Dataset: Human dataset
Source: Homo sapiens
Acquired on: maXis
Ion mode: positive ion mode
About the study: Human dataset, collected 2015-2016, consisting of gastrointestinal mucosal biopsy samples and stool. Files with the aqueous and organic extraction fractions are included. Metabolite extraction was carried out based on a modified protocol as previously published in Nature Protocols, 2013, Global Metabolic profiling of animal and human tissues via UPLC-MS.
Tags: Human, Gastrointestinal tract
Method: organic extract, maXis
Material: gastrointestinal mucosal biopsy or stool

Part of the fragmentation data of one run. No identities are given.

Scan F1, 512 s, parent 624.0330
M/Z       height
475.9933  3
477.9884  5
540.0057  12
558.0147  4
622.0284  100
624.0357  3

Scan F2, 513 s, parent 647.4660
M/Z       height
104.1029  6
120.8485  6
126.0560  5
146.9393  5
153.0888  6
162.0783  9
177.1172  7
184.0727  5
230.0674  5
255.0768  5
264.2699  5
264.8449  5
265.1750  5
292.0792  5
301.1443  7
305.2420  5
308.7806  6
339.2206  9
361.2702  5
362.8701  6
409.1393  6
436.9489  6
459.3505  5
474.7461  6
482.2683  6
487.1131  6
510.8125  5
521.1522  7
535.6777  6
537.1785  5
539.1472  12
595.2165  11
641.3445  6
644.4340  5
645.0195  5
647.4660  100

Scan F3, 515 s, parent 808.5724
M/Z       height
124.9997  3
146.9800  46
184.0711  100
185.0763  4
465.2349  5
603.5234  11
604.5292  8
625.5090  22
626.5110  9
627.5176  4
749.4969  24
750.5037  11
751.5079  4
808.5718  31

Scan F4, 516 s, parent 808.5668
M/Z       height
146.9790  64
184.0700  100
465.2275  3
502.3198  3
506.3547  3
603.5228  14
604.5230  5
625.5063  29
626.5058  16
627.5150  7
749.4949  27
750.5002  12
751.4977  5
808.5663  36

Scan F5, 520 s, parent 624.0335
M/Z       height
393.9702  4
455.9853  3
475.9920  3
477.9873  7
540.0054  15
558.0153  4
622.0284  100
624.0361  3

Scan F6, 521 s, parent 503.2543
M/Z       height
91.0511   8
119.0845  18
124.0914  9
129.0671  13
133.0694  9
136.0790  9
145.0545  9
145.0713  10
147.0858  13
151.0256  8
171.1182  53
175.0134  40
176.0204  12
184.0687  10
210.0316  9
225.0668  9
227.0473  52
228.0496  11
231.0744  12
233.1539  8
257.0560  47
283.1102  47
284.1073  17
297.0544  8
313.1187  100
313.1797  11
314.1238  26
315.1230  15
317.1509  8
352.1752  8
369.1822  12
395.2527  9
415.3642  8
447.1913  53
448.1961  12
450.9431  8

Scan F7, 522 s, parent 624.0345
M/Z       height
393.9698  3
477.9877  6
540.0034  14
558.0128  5
622.0290  100
624.0316  3

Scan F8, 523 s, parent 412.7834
M/Z       height
107.0869  12
109.1040  7
122.9179  7
125.0026  13
132.9992  7
136.9309  8
137.0635  7
151.0154  8
153.0325  7
157.1117  8
163.0216  22
172.2209  7
176.0426  8
184.0730  23
191.1190  9
201.0242  7
210.9622  8
226.0551  7
239.1226  7
239.7927  8
269.2380  7
307.2720  7
319.1962  38
320.2019  15
322.2319  7
323.2296  13
331.2179  10
337.1393  8
337.2077  100
338.2115  26
339.2212  14
345.2315  7
355.2185  12
359.2478  14
376.3210  37
377.3278  16

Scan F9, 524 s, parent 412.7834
M/Z       height
97.9676   7
105.0052  7
125.0012  18
131.0889  10
136.9310  7
154.9516  8
161.1362  6
163.0170  32
164.0230  6
166.0659  11
168.0456  7
179.0409  7
184.0766  25
191.0009  6
207.9942  6
209.0649  6
209.1367  7
223.0556  8
223.1120  6
235.2166  8
255.0909  7
273.0809  8
273.1565  6
319.1978  55
319.2566  7
320.2058  10
321.2538  6
323.2285  11
337.0628  6
337.2074  100
338.2099  13
341.2378  14
359.2483  10
366.2508  10
376.3254  23
379.3029  6

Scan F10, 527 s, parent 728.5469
M/Z       height
94.0794   6
96.0855   7
107.0824  11
109.0981  6
121.1078  10
135.1155  28
184.0715  34
191.1334  6
201.1235  7
239.2334  6
245.2220  8
249.1855  7
263.2374  9
264.2352  7
294.3114  7
307.2989  20
308.2964  6
317.1686  6
334.1615  7
336.0369  6
337.2688  100
338.2726  36
339.2874  50
340.2856  24
365.3031  7
366.1464  7
391.2631  6
392.2860  28
393.2941  9
431.3050  6
466.3446  9
548.3861  7
586.4350  6
587.5285  9
588.5283  12
591.5375  6

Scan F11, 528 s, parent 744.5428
M/Z       height
97.0985   5
109.0999  14
111.1140  5
113.1303  5
121.1166  7
125.0045  6
137.1309  5
162.1379  5
177.1635  6
184.0708  100
185.0732  9
186.1321  6
191.1774  6
245.2413  8
263.2339  8
263.9412  5
264.2352  5
267.2639  6
303.2635  5
303.3051  6
306.2699  5
308.2884  8
310.3055  8
338.1901  6
380.0872  7
435.8288  5
494.0919  5
558.0103  6
601.4229  5
603.4503  7
603.5279  89
603.7260  6
604.5308  48
605.5317  20
609.5078  5
707.5825  5

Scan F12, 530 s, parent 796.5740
M/Z       height
95.0865   4
104.1084  4
109.1012  5
119.0886  4
122.1006  3
126.0038  4
144.1851  4
146.9807  11
172.0627  3
184.0707  100
185.0775  10
207.9924  8
223.9681  4
381.3166  4
467.2493  4
487.7278  4
502.3130  7
566.0892  3
603.5319  5
604.5187  6
606.5876  3
625.5040  13
627.5084  4
652.6042  4
655.5551  39
656.5591  15
657.5541  6
663.4099  4
723.4788  4
735.4899  4
740.3280  3
749.4944  9
750.4978  5
786.5838  7
788.5980  3
794.5639  4
